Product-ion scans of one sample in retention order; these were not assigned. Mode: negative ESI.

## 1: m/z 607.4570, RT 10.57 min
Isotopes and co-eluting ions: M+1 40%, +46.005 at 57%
mzs = np.array([291.1583, 517.4555, 529.4635, 530.4608, 531.3677])
intensities = np.array([255, 262, 1000, 269, 423])

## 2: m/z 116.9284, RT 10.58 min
mzs = np.array([100.9262, 116.9287])
intensities = np.array([435, 1000])

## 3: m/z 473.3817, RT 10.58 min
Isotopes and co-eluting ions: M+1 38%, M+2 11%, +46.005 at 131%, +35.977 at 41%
mzs = np.array([219.0862, 387.2715, 457.3565, 473.3847])
intensities = np.array([180, 88, 110, 1000])

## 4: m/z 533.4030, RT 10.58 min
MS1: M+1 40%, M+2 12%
mzs = np.array([473.3843, 474.3868, 475.3878])
intensities = np.array([1000, 396, 105])

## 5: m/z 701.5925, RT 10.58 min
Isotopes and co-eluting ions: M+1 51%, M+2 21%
mzs = np.array([312.2917, 313.2961, 641.5234, 641.5724, 642.5743, 643.5724])
intensities = np.array([172, 37, 30, 1000, 478, 77])

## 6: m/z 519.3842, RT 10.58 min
mzs = np.array([126.9038, 473.3849, 474.3867, 475.3861])
intensities = np.array([44, 1000, 409, 82])

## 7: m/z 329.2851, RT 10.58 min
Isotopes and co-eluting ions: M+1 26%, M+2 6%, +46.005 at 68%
mzs = np.array([270.0307, 311.2602, 311.2788, 313.2563, 314.2600, 329.2882])
intensities = np.array([13, 25, 53, 70, 25, 1000])

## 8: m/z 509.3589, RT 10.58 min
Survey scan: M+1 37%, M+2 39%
mzs = np.array([363.1801, 434.2627])
intensities = np.array([1000, 607])

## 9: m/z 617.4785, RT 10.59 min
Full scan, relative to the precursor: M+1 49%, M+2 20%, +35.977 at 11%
mzs = np.array([269.2485, 363.1836, 364.1858, 365.1814, 531.3486, 531.3746, 532.3743, 533.3724, 601.4510, 602.4524, 603.4514, 617.4849])
intensities = np.array([77, 807, 133, 65, 148, 823, 343, 134, 1000, 374, 169, 408])

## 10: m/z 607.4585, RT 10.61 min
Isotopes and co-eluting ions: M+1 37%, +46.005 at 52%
mzs = np.array([126.9040, 529.4709, 530.4678])
intensities = np.array([1000, 1000, 702])

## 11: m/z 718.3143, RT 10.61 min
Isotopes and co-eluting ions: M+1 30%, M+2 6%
mzs = np.array([312.2911, 313.2961])
intensities = np.array([1000, 290])

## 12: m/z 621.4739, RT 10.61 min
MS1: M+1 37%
mzs = np.array([529.4619, 530.4735, 533.3671, 534.3715, 559.4003, 603.4597])
intensities = np.array([690, 460, 380, 500, 380, 1000])

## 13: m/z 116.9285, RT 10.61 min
mzs = np.array([100.9266, 116.9287])
intensities = np.array([431, 1000])

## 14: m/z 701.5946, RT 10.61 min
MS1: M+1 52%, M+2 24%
mzs = np.array([116.9272, 255.2358, 304.9997, 312.2906, 496.2844, 641.5726, 642.5728, 643.5739, 644.5755])
intensities = np.array([31, 42, 34, 117, 39, 1000, 617, 121, 40])

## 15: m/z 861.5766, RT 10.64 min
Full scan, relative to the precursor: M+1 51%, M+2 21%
mzs = np.array([116.9293, 126.9056, 216.8325, 218.8302, 303.2347, 861.5762])
intensities = np.array([254, 1000, 365, 269, 234, 888])

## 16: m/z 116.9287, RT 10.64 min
mzs = np.array([100.9255, 116.9285])
intensities = np.array([364, 1000])

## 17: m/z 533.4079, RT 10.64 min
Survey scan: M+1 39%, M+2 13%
mzs = np.array([219.0886, 473.3853, 474.3878, 475.3880])
intensities = np.array([32, 1000, 467, 76])

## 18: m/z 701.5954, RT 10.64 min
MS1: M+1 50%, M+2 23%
mzs = np.array([116.9282, 227.2041, 312.2889, 641.5734, 642.5757, 643.5705])
intensities = np.array([58, 36, 171, 1000, 471, 106])

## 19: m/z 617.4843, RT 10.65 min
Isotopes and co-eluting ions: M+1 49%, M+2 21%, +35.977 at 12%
mzs = np.array([363.1851, 364.1869, 365.1857, 420.2874, 531.3738, 532.3802, 601.4516, 602.4529, 603.4517, 617.4830])
intensities = np.array([1000, 225, 100, 49, 613, 266, 500, 365, 104, 218])

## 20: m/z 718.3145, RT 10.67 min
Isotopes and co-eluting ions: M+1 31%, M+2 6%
mzs = np.array([126.9058, 312.2908, 313.2921])
intensities = np.array([53, 1000, 176])

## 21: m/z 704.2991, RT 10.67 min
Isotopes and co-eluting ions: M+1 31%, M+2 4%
mzs = np.array([169.9662, 312.2879, 341.4047, 450.2956, 641.5688, 642.5760, 643.5772, 644.5748, 702.5456])
intensities = np.array([42, 62, 51, 43, 158, 1000, 530, 166, 54])

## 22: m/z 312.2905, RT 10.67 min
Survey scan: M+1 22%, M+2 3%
mzs = np.array([126.9058, 312.2911])
intensities = np.array([1000, 689])

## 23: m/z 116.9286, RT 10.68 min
mzs = np.array([100.9267, 116.9285])
intensities = np.array([253, 1000])

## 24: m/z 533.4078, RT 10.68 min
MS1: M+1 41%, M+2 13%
mzs = np.array([473.3850, 474.3878, 475.3891])
intensities = np.array([1000, 356, 62])

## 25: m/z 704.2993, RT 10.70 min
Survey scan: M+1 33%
mzs = np.array([126.9042, 312.2893, 641.5706, 642.5743, 643.5743, 644.5720, 645.5857, 656.5505])
intensities = np.array([34, 99, 157, 1000, 346, 107, 33, 31])

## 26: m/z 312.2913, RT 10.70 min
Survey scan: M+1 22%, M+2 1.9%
mzs = np.array([126.9052, 312.2905])
intensities = np.array([567, 1000])

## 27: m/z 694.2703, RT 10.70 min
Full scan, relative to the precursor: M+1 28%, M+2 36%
mzs = np.array([126.9040, 174.8414, 216.8342, 218.8302])
intensities = np.array([1000, 466, 424, 313])

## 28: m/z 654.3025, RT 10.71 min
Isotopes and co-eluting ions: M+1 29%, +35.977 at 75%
mzs = np.array([112.9856, 116.9300, 118.9926, 162.9821, 312.2867])
intensities = np.array([1000, 113, 426, 664, 263])

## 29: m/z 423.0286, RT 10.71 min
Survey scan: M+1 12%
mzs = np.array([249.8990, 365.2885])
intensities = np.array([927, 1000])

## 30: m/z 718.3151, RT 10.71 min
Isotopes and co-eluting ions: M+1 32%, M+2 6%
mzs = np.array([312.2909, 313.2932])
intensities = np.array([1000, 162])

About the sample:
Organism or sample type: Asparagopsis taxiformis
MS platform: Bruker timsTOF
Study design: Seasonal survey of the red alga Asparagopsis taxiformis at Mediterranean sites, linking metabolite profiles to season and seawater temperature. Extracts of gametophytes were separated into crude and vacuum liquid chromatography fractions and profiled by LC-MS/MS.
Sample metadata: material: gametophyte thalli; sampling year: 2023; time: Summer; fractiontype: I'; site: Shikmona
Project: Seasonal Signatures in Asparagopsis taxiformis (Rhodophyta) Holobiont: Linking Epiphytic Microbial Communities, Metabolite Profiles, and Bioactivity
